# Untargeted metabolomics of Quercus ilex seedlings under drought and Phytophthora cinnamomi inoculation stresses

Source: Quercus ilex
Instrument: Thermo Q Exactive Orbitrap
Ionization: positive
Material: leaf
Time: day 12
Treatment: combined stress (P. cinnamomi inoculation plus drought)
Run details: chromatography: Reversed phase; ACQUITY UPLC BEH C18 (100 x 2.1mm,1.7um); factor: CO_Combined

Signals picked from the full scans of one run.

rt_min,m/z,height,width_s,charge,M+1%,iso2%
9.00,662.4001,1.5e6,2,2,73,-
9.00,651.4088,1.3e6,2,1,32,-
9.02,76.0737,1.7e6,3,-,-,-
9.02,303.1947,1.4e6,3,1,33,-
9.02,91.0542,5.3e6,3,1,8,-
9.02,91.0524,2.1e6,3,-,-,-
9.02,249.1822,2.0e6,3,1,17,-
9.02,212.2367,1.2e6,3,-,-,-
9.04,469.3303,6.2e6,3,1,33,-
9.04,487.3409,5.8e6,3,1,32,-
9.04,666.4200,2.8e6,2,1,39,-
9.04,733.3457,2.1e6,2,1,41,-
9.04,351.2290,2.2e6,2,1,19,32
9.04,373.2108,2.1e6,3,1,22,33
9.05,383.2760,7.1e6,3,1,22,-
9.05,325.2706,1.6e6,4,-,-,-
9.06,241.1769,3.0e6,3,1,15,-
9.06,263.1976,4.5e6,3,1,18,-
9.06,241.2157,2.9e6,3,1,15,-
9.07,309.2054,1.9e6,3,1,20,-
9.08,221.1168,2.1e6,3,1,16,-
9.08,553.2610,1.3e6,4,1,32,-
9.09,668.4356,4.3e6,3,1,38,9
9.09,673.8928,1.9e6,2,-,-,-
9.09,74.8200,1.5e6,2,-,-,-
9.09,74.8190,1.2e6,2,-,-,-
9.09,471.3460,1.1e7,3,1,34,-
9.09,735.3614,6.0e6,3,1,41,11
9.09,205.1583,2.2e6,3,1,16,-
9.09,435.3248,1.9e6,3,1,35,-
9.09,407.3300,1.3e6,3,1,39,-
9.10,272.2579,1.7e6,3,1,17,-
9.11,539.2818,6.5e6,3,1,29,6
9.11,798.4987,2.0e6,2,1,51,16
9.12,803.4539,1.1e7,3,1,44,12
9.12,473.3621,5.6e6,3,1,29,5
9.12,455.3521,2.8e6,2,1,34,-
9.12,437.3407,1.6e6,3,1,30,-
9.12,553.2968,1.6e6,2,1,33,-
9.12,865.4242,1.6e6,3,1,46,16
9.12,409.3458,1.6e6,3,1,36,-
9.12,207.1740,1.3e6,3,1,20,-
9.13,290.2837,1.7e6,3,1,24,-
9.13,235.1689,7.6e6,3,1,16,-
9.13,257.1508,1.5e6,2,-,-,-
9.14,331.1873,2.3e6,3,1,21,-
9.15,125.9860,8.4e6,10,-,-,-
9.17,277.1794,1.0e7,3,1,18,-
9.17,161.0957,1.9e6,3,1,11,-
9.17,511.3385,2.1e6,3,1,32,-
9.18,263.1977,3.4e6,3,1,16,-
9.19,437.1926,5.2e6,3,1,29,-
9.20,267.1562,1.2e6,3,1,15,-
9.21,369.2968,3.0e6,3,1,19,-
9.22,281.2083,1.6e6,3,-,-,-
9.22,599.4084,3.3e6,3,1,45,10
9.22,249.1845,2.1e6,3,1,17,-
9.23,271.1663,1.4e6,2,1,20,-
9.23,261.1245,1.3e6,3,1,18,-
9.24,365.2767,4.0e6,3,1,20,-
9.24,343.2949,4.0e6,3,1,20,-
9.24,281.1719,1.8e6,3,1,19,-
9.24,345.2030,9.9e6,3,1,21,3
9.24,323.2211,5.1e6,3,1,21,-
9.25,657.3961,9.9e6,3,1,38,10
9.25,351.2863,1.5e6,3,1,22,-
9.26,453.3354,3.5e6,3,1,31,-
9.27,267.1562,2.7e6,3,1,13,-
9.27,339.2500,1.5e6,3,1,17,-
9.28,219.1739,1.6e6,3,1,15,-
9.29,191.0851,4.4e6,3,1,17,-
9.29,277.1194,2.0e6,3,1,18,-
9.30,221.1506,1.8e6,2,1,14,-
9.30,437.3405,1.9e6,3,1,30,-
9.31,473.3617,7.9e6,3,1,32,5
9.31,455.3511,3.9e6,3,1,30,-
9.31,140.0679,2.6e6,28,-,-,-
9.31,865.4241,2.3e6,3,1,49,16
9.31,798.4985,2.1e6,3,1,46,14
9.32,367.2812,2.3e6,3,1,20,-
9.32,338.2659,1.5e6,2,1,23,-
9.36,391.2447,1.9e6,3,1,23,-
9.37,249.1845,1.7e6,3,1,16,-
9.37,242.2837,5.2e6,3,1,17,-
9.37,289.1769,2.0e6,3,1,15,-
9.38,313.2132,1.2e6,2,1,22,-
9.39,657.3965,1.4e6,3,1,37,-
9.40,289.1534,3.8e6,2,1,13,-
9.40,267.1714,1.7e6,2,-,-,-
9.41,98.9839,9.0e6,30,-,-,-
9.41,90.9764,4.1e6,25,-,-,-
9.42,331.1508,1.9e6,2,1,20,-
9.43,228.2681,3.3e6,3,1,18,-
9.43,317.1144,2.0e6,2,1,16,-
9.44,291.2290,1.4e6,3,1,22,-
9.45,305.2106,9.4e6,3,1,21,-
9.45,125.9860,8.9e6,24,-,-,-
9.45,361.1767,1.7e6,2,1,20,-
9.46,397.0951,1.5e6,3,1,24,-
9.47,351.0987,8.0e6,3,1,21,8
9.47,91.0538,2.4e6,2,-,-,-
9.47,647.2604,2.0e6,2,1,41,-
9.48,289.1534,1.9e6,2,1,13,-
9.48,318.2398,5.3e6,4,1,18,-
9.48,316.2840,2.2e6,3,1,20,-
9.48,296.2580,1.4e6,2,1,19,-
9.50,281.1719,5.0e6,3,1,15,-
9.50,613.2763,3.2e6,3,1,44,10
9.50,337.2344,1.8e6,3,-,-,-
9.50,657.3744,1.4e6,3,1,33,-
9.50,259.1899,1.3e6,3,-,-,-
9.51,310.2004,1.7e6,4,-,-,-
9.51,317.1144,1.1e7,3,1,19,8
9.51,363.1107,8.8e6,3,1,21,3
9.51,338.2317,5.5e6,3,1,17,-
9.51,369.1278,3.6e6,3,1,22,-
9.51,395.1371,3.5e6,2,1,17,-
9.51,288.2530,3.4e6,2,1,15,-
9.51,121.0281,2.4e6,3,-,-,-
9.51,588.3862,1.6e6,2,1,39,-
9.52,310.2346,6.5e6,3,1,18,-
9.52,324.2162,3.5e6,3,1,20,-
9.52,347.1329,1.4e6,3,1,31,-
9.54,315.1925,2.4e6,3,1,21,-
9.55,162.9912,2.5e6,94,-,-,-
9.58,383.2032,3.9e6,3,1,19,-
9.58,455.3511,1.3e6,5,1,31,-
9.59,295.1665,2.2e6,2,1,17,-
9.59,803.4538,1.4e6,4,1,47,15
9.59,497.3592,3.7e6,2,1,37,-
9.60,320.2555,4.2e6,3,1,18,-
9.61,200.2006,1.1e7,2,1,14,-
9.61,222.1824,9.9e6,2,1,13,-
9.62,293.2082,3.8e6,3,1,15,-
9.62,285.2419,1.3e6,3,1,19,-
9.66,657.3747,2.5e6,2,1,42,13
9.69,125.9860,9.2e6,13,-,-,-
9.69,318.2398,3.9e6,5,1,21,-
9.69,431.2548,1.5e6,2,1,26,-
9.70,647.3390,3.4e6,4,1,36,9
9.70,235.1663,1.5e6,2,-,-,-
9.70,225.1819,1.3e6,2,-,-,-
9.71,324.2145,2.1e6,3,1,18,-
9.72,497.3594,2.0e6,4,1,34,-
9.73,320.2554,7.8e6,3,1,22,-
9.73,280.2630,1.9e6,3,1,19,-
9.74,310.2371,6.5e6,2,1,19,-
9.74,331.1665,1.9e6,2,1,20,-
9.74,107.0489,1.9e6,2,-,-,-
9.75,290.2322,2.8e6,2,1,14,-
9.75,311.1613,2.2e6,2,1,17,-
9.75,231.1587,1.8e6,2,1,16,-
9.75,495.3436,1.7e6,4,-,-,-
9.78,224.0557,2.7e6,3,1,11,8
9.79,284.3307,3.8e6,3,1,21,-
9.80,199.1689,3.2e6,2,1,13,-
9.80,295.2242,1.7e6,5,1,15,-
9.80,318.2398,1.4e6,3,1,21,-
9.80,304.2477,1.5e6,2,-,-,-
9.80,111.1166,1.5e6,2,-,-,-
9.80,441.3331,1.5e6,2,1,31,-
9.80,467.3487,1.2e6,2,1,27,-
9.81,125.9860,8.7e6,1,-,-,-
9.81,313.2344,4.3e6,3,1,19,-
9.81,453.3331,1.8e6,3,1,39,-
9.81,310.1684,1.6e6,2,1,15,-
9.81,264.1719,1.3e6,2,1,21,-
9.82,324.2142,3.5e6,2,1,14,-
9.82,787.4590,1.3e6,2,1,53,-
9.82,315.1561,3.1e6,3,1,19,-
9.83,457.3667,1.3e6,3,1,32,-
9.84,497.3593,8.6e6,3,1,32,6
9.84,319.2238,2.2e6,3,1,18,-
9.84,357.2605,2.0e6,3,1,20,-
9.84,311.1258,1.4e6,3,-,-,-
9.84,279.2314,1.2e6,3,1,16,-
9.85,320.2555,3.1e6,2,1,18,-
9.85,401.2867,1.7e6,2,1,20,-
9.86,269.2082,1.8e6,3,1,18,-
9.86,88.9908,1.8e6,106,-,-,-
9.87,287.2212,3.4e6,2,1,16,-
9.87,395.2761,1.6e6,3,1,25,-
9.88,425.2138,6.7e6,2,1,25,4
9.88,511.3386,3.7e6,2,1,36,-
9.88,351.2863,1.5e6,3,1,25,-
9.89,647.3391,2.8e6,3,1,36,8
9.89,499.3751,2.2e6,3,1,34,-
9.90,242.2837,1.5e6,3,1,22,-
9.91,467.3488,1.8e6,2,1,31,-
9.91,358.1637,9.8e6,2,2,34,-
9.91,393.3079,2.6e6,2,1,22,-
9.91,371.3262,1.8e6,2,1,24,-
9.92,353.2679,9.9e6,2,1,23,-
9.92,335.2187,2.6e6,2,1,17,-
9.92,694.4000,2.3e6,2,1,37,-
9.92,350.1749,1.2e6,2,2,58,-
9.94,449.2867,1.3e6,2,1,27,-
9.94,402.3572,1.0e7,3,1,26,3
9.95,322.2712,3.4e6,2,1,19,-
9.95,493.3128,1.4e6,2,1,23,-
9.95,149.0230,4.5e6,75,-,-,-
9.95,394.3286,2.0e6,2,1,25,-
9.96,338.2680,1.3e6,2,-,-,-
9.96,324.2529,1.2e7,2,1,20,2
9.96,107.0490,7.5e6,2,1,7,-
9.96,345.1822,4.9e6,2,1,21,9
9.96,195.1015,3.5e6,2,1,13,-
9.96,251.1638,2.8e6,2,1,18,-
9.96,149.0595,1.9e6,2,-,-,-
9.96,391.1786,1.3e6,2,-,-,-
9.98,483.3803,2.7e6,2,1,36,-
9.98,499.3756,1.7e6,3,1,33,-
9.99,325.1622,2.7e6,2,1,15,-
9.99,397.2919,6.9e6,2,1,24,-
9.99,591.2709,5.7e6,4,1,42,9
10.00,518.3235,5.0e6,2,1,27,6
10.00,320.2556,4.9e6,3,1,16,-
10.00,104.1068,2.7e6,2,-,-,-
10.00,540.3053,2.6e6,2,1,33,-
10.00,278.6389,2.5e6,2,2,29,-
10.01,353.2681,9.4e6,2,1,22,-
10.01,358.1637,6.9e6,2,2,37,-
10.01,250.1410,2.9e6,2,1,11,-
10.01,694.4002,1.6e6,2,1,39,-
10.02,322.2711,3.3e6,2,1,19,-
10.02,249.1821,2.0e6,2,1,17,-
10.02,725.3649,1.5e6,2,1,47,-
10.02,476.2764,1.9e6,2,1,30,-
10.03,299.2577,6.7e6,2,1,18,-
10.03,337.2045,2.9e6,2,1,23,-
10.03,343.2215,2.1e6,2,1,22,-
10.03,140.0679,2.1e6,47,-,-,-
10.03,319.2240,1.6e6,4,1,19,-
10.03,263.2366,1.6e6,2,1,21,-
10.03,307.2603,3.4e6,2,1,15,-
10.05,228.2318,1.4e6,2,-,-,-
10.06,274.2138,2.8e6,6,1,16,-
10.06,481.3282,1.4e6,2,1,30,-
10.06,194.1147,3.0e6,2,1,9,-
10.08,532.3474,4.6e6,2,1,34,-
10.08,599.2731,1.9e6,2,1,27,-
10.08,493.3283,1.6e6,3,1,37,-
10.08,307.2240,1.2e6,3,1,24,-
10.08,277.1376,1.1e7,2,2,27,-
10.08,553.2767,3.0e6,2,1,28,-
10.08,497.3103,2.6e6,2,1,32,-
10.08,335.2575,1.7e6,2,1,26,-
10.09,363.2864,8.5e6,2,1,22,-
10.09,262.2138,2.4e6,3,1,20,-
10.09,341.3046,1.7e6,2,1,25,-
10.09,240.2318,1.6e6,2,1,16,-
10.10,394.3286,2.3e6,2,1,24,-
10.11,104.1068,6.3e6,2,1,5,-
10.11,518.3235,4.9e6,2,1,30,-
10.11,540.3054,2.8e6,2,1,26,-
10.11,278.6389,2.6e6,2,2,28,-
10.11,483.3804,3.2e6,3,-,-,-
10.12,333.2759,1.3e6,3,1,19,-
10.12,338.2660,2.5e6,2,1,20,-
10.12,476.2765,2.2e6,2,1,24,-
10.13,309.2760,1.3e6,2,1,21,-
10.14,250.2138,2.9e6,2,1,14,-
10.14,228.2319,2.4e6,2,1,13,-
10.15,312.3620,4.5e6,3,1,26,-
10.15,481.3646,2.2e6,5,1,35,-
10.16,463.2659,3.4e6,5,1,29,-
10.17,277.1375,9.9e6,2,2,27,-
10.17,532.3473,3.9e6,2,1,23,-
10.17,473.3619,2.2e6,2,1,30,-
10.17,553.2766,2.1e6,2,1,37,-
10.17,701.3709,2.0e6,2,1,37,-
10.17,599.2731,2.0e6,2,1,28,-
10.17,455.3512,1.5e6,3,1,43,-
10.17,641.3802,1.5e6,2,1,42,-
10.17,261.2209,1.4e6,2,-,-,-
10.17,345.2395,2.6e6,2,1,22,-
10.19,477.3333,1.3e6,3,-,-,-
10.20,323.2552,5.4e6,3,1,19,-
10.20,283.2628,2.1e6,3,1,21,-
10.21,312.1841,4.5e6,2,1,16,-
10.21,739.3805,2.6e6,2,1,53,10
10.21,479.3489,1.5e6,6,1,30,-
10.21,467.3489,1.4e6,3,1,37,-
10.21,477.4383,3.7e6,2,1,34,-
10.21,266.1876,2.1e6,2,-,-,-
10.22,270.3151,3.4e6,3,1,19,-
10.22,371.1622,2.7e6,12,1,21,-
10.22,381.2757,1.3e6,2,1,31,-
10.23,172.1328,3.8e6,2,1,10,-
10.23,368.2187,2.3e6,2,1,20,-
10.23,194.1146,2.1e6,2,-,-,-
10.24,316.2032,7.3e6,4,1,20,8
10.24,430.3883,4.4e6,2,1,26,-
10.24,362.1996,2.4e6,4,1,18,-
10.24,261.2209,2.1e6,4,1,18,16
10.25,262.2138,2.0e6,2,1,17,-
10.25,520.3391,1.5e6,2,1,34,-
10.25,240.2317,1.4e6,2,-,-,-
10.25,384.1928,6.3e6,2,1,23,-
10.25,701.3708,1.9e6,2,1,29,-
10.25,250.0858,1.5e6,2,-,-,-
10.26,297.2396,3.1e6,4,1,20,-
10.28,477.3331,5.9e6,2,1,34,-
10.28,263.1978,1.5e6,2,-,-,-
10.29,341.2657,7.0e6,3,1,19,-
10.29,497.3593,8.7e6,3,1,32,5
10.30,385.2917,8.9e6,3,1,21,3
10.30,424.3624,1.5e6,3,1,24,-
10.30,641.3802,1.4e6,2,1,42,-
10.30,380.3365,1.4e6,4,1,20,-
10.30,429.3179,8.8e6,3,1,26,-
10.30,468.3887,2.1e6,3,1,28,-
10.30,391.2239,1.5e6,2,-,-,-
10.31,90.9764,8.0e6,48,-,-,-
10.31,473.3441,6.7e6,3,1,26,5
10.31,353.2673,2.4e6,2,1,22,-
10.31,512.4148,1.9e6,3,1,27,-
10.31,517.3702,4.5e6,3,1,28,6
10.31,561.3964,2.5e6,3,1,32,-
10.32,539.3181,5.9e6,2,1,28,7
10.32,172.1328,8.4e6,2,1,12,-
10.32,194.1147,6.3e6,2,1,7,-
10.32,165.1121,2.2e6,2,-,-,-
10.32,188.1277,2.2e6,2,-,-,-
10.32,368.2190,2.1e6,2,1,26,-
10.32,187.1325,1.9e6,2,-,-,-
10.32,109.1009,1.8e6,2,-,-,-
10.33,507.4875,5.8e6,2,1,34,-
10.33,237.2209,3.8e6,2,1,16,-
10.33,344.2166,3.1e6,2,1,18,-
10.33,285.2898,2.1e6,2,-,-,-
10.33,299.3049,1.5e6,2,-,-,-
10.33,306.2400,1.4e6,2,-,-,-
10.33,210.1096,1.4e6,2,-,-,-
10.33,292.2032,7.4e6,3,1,23,7
10.33,322.2223,1.7e6,2,-,-,-
10.33,406.1870,1.3e6,2,-,-,-
10.33,219.2104,1.3e6,2,-,-,-
10.34,104.1067,2.9e6,3,-,-,-
10.34,677.3710,1.7e6,2,1,31,-
10.34,520.3390,1.7e6,2,1,35,-
10.35,513.3542,1.3e6,5,1,28,-
10.36,333.2394,4.0e6,4,1,19,-
10.36,531.3859,1.8e6,8,-,-,-
10.36,329.2445,1.3e6,2,-,-,-
10.36,313.1769,4.6e6,2,1,21,-
10.36,302.2449,2.3e6,2,1,16,-
10.36,277.2134,1.8e6,2,1,16,-
10.36,478.2920,1.5e6,2,-,-,-
10.36,575.4119,1.5e6,7,-,-,-
10.38,325.2344,5.2e6,2,1,20,-
10.38,391.2238,3.2e6,2,1,24,-
10.38,353.2680,4.4e6,2,1,21,-
10.38,370.2945,2.1e6,2,1,22,-
10.38,437.2204,1.8e6,2,1,31,-
10.39,253.2134,6.1e6,2,1,16,-
10.39,425.2866,2.6e6,2,1,26,-
10.40,367.2812,2.9e6,4,1,22,-
10.40,539.3181,6.4e6,2,1,34,6
10.40,352.3205,1.3e6,2,-,-,-
10.41,376.3180,6.8e6,2,1,23,-
10.41,374.3023,5.6e6,2,1,21,-
10.41,336.3255,1.8e6,2,1,21,-
10.42,315.2526,3.9e6,2,1,23,-
10.42,275.2577,3.1e6,2,1,15,-
10.42,335.2551,3.1e6,3,1,18,-
10.43,497.3593,1.1e7,3,1,34,5
10.43,385.2917,7.8e6,2,1,25,-
10.43,467.3489,1.5e6,2,-,-,-
10.43,331.2837,1.2e6,2,-,-,-
10.43,429.3179,6.1e6,2,1,23,5
10.43,677.3710,4.9e6,2,1,36,8
10.43,473.3441,4.2e6,2,1,27,-
10.43,517.3702,2.9e6,2,1,29,-
10.43,479.3487,2.2e6,6,1,33,-
10.43,561.3965,1.9e6,2,1,37,-
10.43,347.1716,1.8e6,2,2,33,-
10.44,679.4170,2.7e6,2,1,48,-
10.45,242.2474,1.2e7,2,1,16,-
10.45,134.9962,1.1e7,107,-,-,-
10.45,90.9764,9.3e6,8,-,-,-
10.45,357.2030,4.6e6,2,1,22,-
10.45,309.2395,1.8e6,2,-,-,-
10.45,267.2289,1.4e6,3,-,-,-
10.46,495.3798,2.4e6,2,1,34,-
10.47,425.3770,8.5e6,2,1,32,6
10.48,559.5189,1.1e7,2,1,34,9
10.48,325.3205,4.6e6,2,1,22,-
10.48,311.3053,4.0e6,3,1,19,-
10.48,245.2259,4.0e6,2,1,21,-
10.48,580.3963,2.1e6,3,1,38,-
10.48,339.3367,2.0e6,2,-,-,-
10.48,170.1536,1.3e6,2,-,-,-
10.49,581.5007,1.2e7,2,1,38,9
10.49,370.2321,7.6e6,2,1,23,-
10.49,348.2378,3.4e6,2,1,34,10
10.49,432.2026,2.3e6,2,1,24,-
10.49,438.2193,2.1e6,2,1,17,-
10.49,304.2990,2.0e6,1,-,-,-
10.49,75.5601,1.6e6,3,-,-,-
